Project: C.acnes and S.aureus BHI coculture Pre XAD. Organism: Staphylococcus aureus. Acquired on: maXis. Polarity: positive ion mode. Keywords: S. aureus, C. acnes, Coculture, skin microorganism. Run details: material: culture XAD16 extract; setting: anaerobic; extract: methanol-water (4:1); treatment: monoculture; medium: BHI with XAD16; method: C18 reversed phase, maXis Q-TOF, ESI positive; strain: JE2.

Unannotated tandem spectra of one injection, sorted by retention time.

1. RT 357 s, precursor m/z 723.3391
212.0997 = 30 / 229.1422 = 100
230.1415 = 18 / 230.1683 = 12
245.1051 = 9 / 289.1049 = 14
360.1255 = 17 / 439.2513 = 10
439.3083 = 12 / 440.2128 = 34
440.2549 = 32 / 440.2852 = 27
441.2173 = 10 / 441.2554 = 10
516.1739 = 8 / 534.1711 = 15
534.2057 = 18 / 534.2762 = 12

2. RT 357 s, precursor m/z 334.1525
120.0647 = 6 / 120.0947 = 5
121.0881 = 4 / 130.0601 = 100
131.0670 = 15 / 132.0748 = 4
157.0722 = 6 / 159.0939 = 7
170.0530 = 13 / 223.1127 = 5

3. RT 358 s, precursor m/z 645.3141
120.0842 = 33 / 211.1498 = 22
223.1327 = 21 / 227.1204 = 32
229.1648 = 49 / 244.1161 = 23
244.1421 = 28 / 261.0988 = 21
349.1601 = 22 / 389.1686 = 26
389.1966 = 29 / 417.1786 = 23
417.2212 = 22 / 462.2720 = 25
532.1841 = 56 / 532.2388 = 100
533.2106 = 22 / 533.2587 = 29

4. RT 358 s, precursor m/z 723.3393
146.0860 = 7 / 212.0598 = 7
212.1056 = 20 / 229.1552 = 100
230.1232 = 8 / 230.1575 = 11
280.2021 = 7 / 289.1058 = 16
360.1422 = 16 / 439.2915 = 11
440.2497 = 52 / 441.2507 = 10
516.2112 = 7 / 534.2217 = 21
535.2307 = 7 / 647.3055 = 6
719.3544 = 7 / 720.3651 = 8

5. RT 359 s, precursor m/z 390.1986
98.0560 = 7 / 103.0518 = 8
120.0773 = 100 / 121.0792 = 5
132.0979 = 8 / 144.0774 = 4
186.0844 = 14 / 197.1221 = 5
231.0903 = 34 / 231.1065 = 26
232.0889 = 5 / 232.1128 = 7
279.1458 = 6

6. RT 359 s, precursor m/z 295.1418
103.0461 = 10 / 113.0281 = 11
120.0757 = 100 / 121.0777 = 8
121.0911 = 10 / 130.0563 = 18
131.0643 = 8 / 148.0640 = 4
204.0740 = 4 / 205.0869 = 6
205.1093 = 6 / 222.1168 = 30
223.1352 = 7 / 267.1626 = 4

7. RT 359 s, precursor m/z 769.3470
183.1498 = 8 / 211.1336 = 5
212.0967 = 6 / 217.1186 = 5
229.1568 = 29 / 230.1075 = 8
230.1526 = 6 / 244.1244 = 7
245.1196 = 9 / 263.1065 = 6
269.1256 = 5 / 509.2392 = 5
534.2112 = 8 / 626.2979 = 7
672.2986 = 12 / 673.2670 = 7
673.3058 = 8 / 769.3525 = 100

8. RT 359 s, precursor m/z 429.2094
129.0487 = 5 / 129.0646 = 5
132.0738 = 5 / 146.0622 = 31
147.0659 = 5 / 159.0947 = 21
169.1352 = 4 / 188.0728 = 100
189.0749 = 11 / 197.1310 = 19
205.1006 = 10

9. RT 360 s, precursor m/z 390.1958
120.0571 = 26 / 120.0785 = 100
121.0533 = 9 / 121.0686 = 8
132.0719 = 9 / 132.0975 = 10
179.0742 = 8 / 184.0960 = 8
186.0686 = 14 / 186.0945 = 17
188.0625 = 9 / 188.1383 = 9
215.0861 = 8 / 231.1025 = 57
233.1553 = 10 / 279.1146 = 9
291.1614 = 9 / 333.0576 = 8

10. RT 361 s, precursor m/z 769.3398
203.1008 = 4 / 211.1394 = 5
212.1019 = 6 / 229.1508 = 22
230.1020 = 6 / 230.1526 = 4
244.0879 = 4 / 244.1369 = 4
245.1137 = 5 / 247.1062 = 4
263.1444 = 4 / 344.1689 = 4
509.2160 = 6 / 534.2017 = 4
626.2777 = 7 / 672.2961 = 12
673.2775 = 7 / 769.3323 = 100

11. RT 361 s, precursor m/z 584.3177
133.0837 = 19 / 136.0710 = 42
170.0511 = 23 / 197.1200 = 100
199.0948 = 26 / 215.1314 = 28
225.0962 = 26 / 225.1151 = 36
229.1427 = 55 / 231.1594 = 30
243.1255 = 22 / 245.1064 = 62
263.1330 = 41 / 293.1342 = 38
321.1312 = 26 / 344.1676 = 26
354.1418 = 40 / 360.1764 = 22

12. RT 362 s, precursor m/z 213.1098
141.0631 = 8 / 144.0754 = 12
154.0594 = 8 / 155.0681 = 7
167.0656 = 37 / 168.0741 = 100
169.0735 = 23 / 170.0567 = 6
170.0875 = 12 / 185.1013 = 17
195.0905 = 38 / 196.0678 = 21
198.0732 = 9 / 211.1402 = 5

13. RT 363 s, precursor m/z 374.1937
116.0678 = 22 / 120.0771 = 11
124.1076 = 11 / 136.0701 = 16
167.1149 = 41 / 172.1111 = 12
181.1277 = 33 / 182.1289 = 8
183.1488 = 8 / 209.1208 = 17
213.1174 = 100 / 215.0774 = 6
229.1258 = 6 / 230.1294 = 8
231.0950 = 11 / 233.1207 = 33
259.0978 = 6 / 326.2001 = 19

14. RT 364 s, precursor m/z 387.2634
120.0803 = 25 / 166.0908 = 6
178.1194 = 20 / 197.1263 = 12
205.1319 = 100 / 206.1316 = 9

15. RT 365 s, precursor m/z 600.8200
136.0755 = 14 / 155.0841 = 16
183.1526 = 25 / 211.1492 = 36
217.1373 = 25 / 229.1569 = 81
230.1623 = 15 / 245.1367 = 32
247.1213 = 51 / 275.1065 = 33
284.1666 = 13 / 286.1843 = 27
312.1560 = 20 / 383.2357 = 100
384.2124 = 22 / 384.2353 = 24
399.2172 = 15 / 411.2215 = 27

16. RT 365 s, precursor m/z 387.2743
120.0794 = 50 / 129.0647 = 9
166.0857 = 9 / 178.1197 = 31
197.1249 = 20 / 205.1308 = 100
206.1374 = 12

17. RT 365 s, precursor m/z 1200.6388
229.1527 = 10 / 286.1790 = 4
383.2309 = 100 / 384.2320 = 23
399.1761 = 4 / 399.2070 = 6
408.2056 = 5 / 411.2254 = 17
574.2820 = 22 / 575.2945 = 8
627.3563 = 54 / 628.3568 = 24
629.3548 = 4 / 790.4255 = 13
791.4337 = 6 / 818.4047 = 4

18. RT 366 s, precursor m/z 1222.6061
215.1395 = 36 / 229.1481 = 77
245.1129 = 74 / 261.1185 = 49
326.1923 = 81 / 326.2274 = 44
344.1994 = 39 / 360.1986 = 65
372.1935 = 35 / 376.1880 = 48
383.2290 = 100 / 440.2439 = 85
583.3196 = 63 / 611.2405 = 35
627.3436 = 35 / 628.3506 = 65
685.3987 = 37 / 769.3484 = 38

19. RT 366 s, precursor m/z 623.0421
289.9531 = 6 / 290.9309 = 7
291.9408 = 5 / 331.9601 = 13
351.9663 = 8 / 393.9795 = 23
395.9706 = 5 / 413.9873 = 11
415.9785 = 16 / 455.9962 = 19
457.9886 = 6 / 475.9952 = 25
477.9966 = 42 / 478.9983 = 6
540.0148 = 100 / 541.0131 = 14
558.0218 = 34 / 623.0402 = 98

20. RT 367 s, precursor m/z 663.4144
181.1003 = 7 / 183.1518 = 100
184.1548 = 11 / 211.1501 = 33
212.1506 = 7 / 223.1491 = 9
230.1154 = 6 / 233.1328 = 9
244.1328 = 15 / 245.1903 = 9
296.2394 = 20 / 342.2460 = 35
391.2388 = 12 / 419.2295 = 10
419.2601 = 11 / 504.3314 = 19
505.3344 = 5 / 532.3291 = 8

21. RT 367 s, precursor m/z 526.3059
98.0990 = 9 / 120.0839 = 9
195.1155 = 8 / 197.1685 = 27
198.1728 = 5 / 217.1333 = 7
225.0753 = 6 / 225.1661 = 16
227.1097 = 7 / 245.1179 = 100
246.1223 = 11 / 314.1883 = 7
342.1866 = 30 / 343.1862 = 9
427.2763 = 13 / 455.2728 = 22
472.2997 = 8 / 486.2746 = 6

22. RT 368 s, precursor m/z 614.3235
102.0571 = 5 / 116.0744 = 13
183.1524 = 44 / 194.0616 = 11
197.1304 = 13 / 211.1467 = 41
225.1253 = 7 / 229.1586 = 14
241.0852 = 9 / 243.1395 = 11
259.0965 = 11 / 261.1386 = 100
262.1419 = 19 / 289.1362 = 31
290.1396 = 6 / 326.2154 = 11
354.1756 = 5 / 386.1904 = 6

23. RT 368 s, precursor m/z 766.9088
169.1358 = 26 / 199.1105 = 11
227.1059 = 38 / 310.1427 = 19
342.1941 = 12 / 344.1852 = 100
345.1876 = 19 / 381.2144 = 34
409.2148 = 78 / 410.2147 = 15
455.2783 = 13 / 480.2885 = 24
508.2802 = 88 / 509.2843 = 26
583.3261 = 57 / 584.3317 = 25
607.3407 = 33 / 608.3613 = 13

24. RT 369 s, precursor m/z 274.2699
102.0904 = 3 / 102.1138 = 2
106.0832 = 4 / 130.0489 = 3
156.0722 = 4 / 178.0661 = 2
184.0570 = 4 / 184.0745 = 5
184.0959 = 4 / 211.1579 = 2
212.2409 = 3 / 228.2349 = 2
230.2508 = 2 / 230.2931 = 3
256.2636 = 19 / 257.2747 = 3
257.2987 = 5 / 274.2703 = 100

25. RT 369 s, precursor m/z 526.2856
120.0784 = 8 / 133.0895 = 6
177.1142 = 6 / 197.1646 = 19
199.1013 = 5 / 217.1372 = 10
225.1667 = 18 / 245.1196 = 100
246.1198 = 7 / 342.1914 = 28
343.1922 = 8 / 358.2222 = 7
410.1793 = 9 / 427.2855 = 9
455.2751 = 18 / 472.2962 = 11
523.2665 = 7 / 524.2723 = 9

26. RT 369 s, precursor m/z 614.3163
116.0731 = 9 / 133.0891 = 4
166.0654 = 5 / 183.1491 = 38
184.1575 = 5 / 194.0584 = 13
197.1252 = 4 / 211.1450 = 34
229.1541 = 13 / 243.1312 = 5
261.1343 = 100 / 262.1420 = 12
289.1298 = 34 / 290.1373 = 5
326.2126 = 11 / 386.1893 = 6

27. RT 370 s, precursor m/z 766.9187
169.1247 = 24 / 227.0938 = 25
310.1275 = 22 / 342.1753 = 15
344.1653 = 95 / 345.1743 = 18
381.2010 = 38 / 409.1893 = 84
410.1921 = 17 / 455.2497 = 16
480.2699 = 28 / 508.2550 = 100
509.2476 = 29 / 583.3003 = 69
584.3068 = 25 / 607.3144 = 40
607.3890 = 18 / 608.3278 = 15

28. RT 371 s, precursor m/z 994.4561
233.1207 = 40 / 233.1431 = 39
261.1057 = 66 / 261.1287 = 64
359.0913 = 24 / 359.1180 = 23
359.1494 = 26 / 376.1566 = 84
376.2011 = 100 / 377.1716 = 25
506.1721 = 21 / 506.2134 = 29
591.3028 = 26 / 619.2158 = 31
619.2463 = 31 / 619.3027 = 33
620.2502 = 23 / 620.2952 = 32

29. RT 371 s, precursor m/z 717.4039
169.1441 = 16 / 245.1240 = 100
246.1312 = 13 / 310.1539 = 16
381.2305 = 23 / 409.1838 = 30
409.2301 = 41 / 455.2926 = 13
480.3058 = 14 / 508.2162 = 20
508.3136 = 47 / 509.3085 = 11
509.3284 = 12 / 583.2579 = 24
583.3688 = 42 / 584.3703 = 15
607.2753 = 10 / 607.4099 = 12

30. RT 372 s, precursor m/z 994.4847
233.1242 = 26 / 261.1227 = 52
262.1234 = 15 / 279.1380 = 11
359.1198 = 19 / 376.1867 = 100
377.1881 = 21 / 490.2732 = 11
506.1875 = 21 / 507.1943 = 11
574.2574 = 14 / 591.2838 = 26
601.2695 = 9 / 602.2418 = 10
619.2721 = 68 / 620.2684 = 23
851.3910 = 10 / 879.3993 = 23
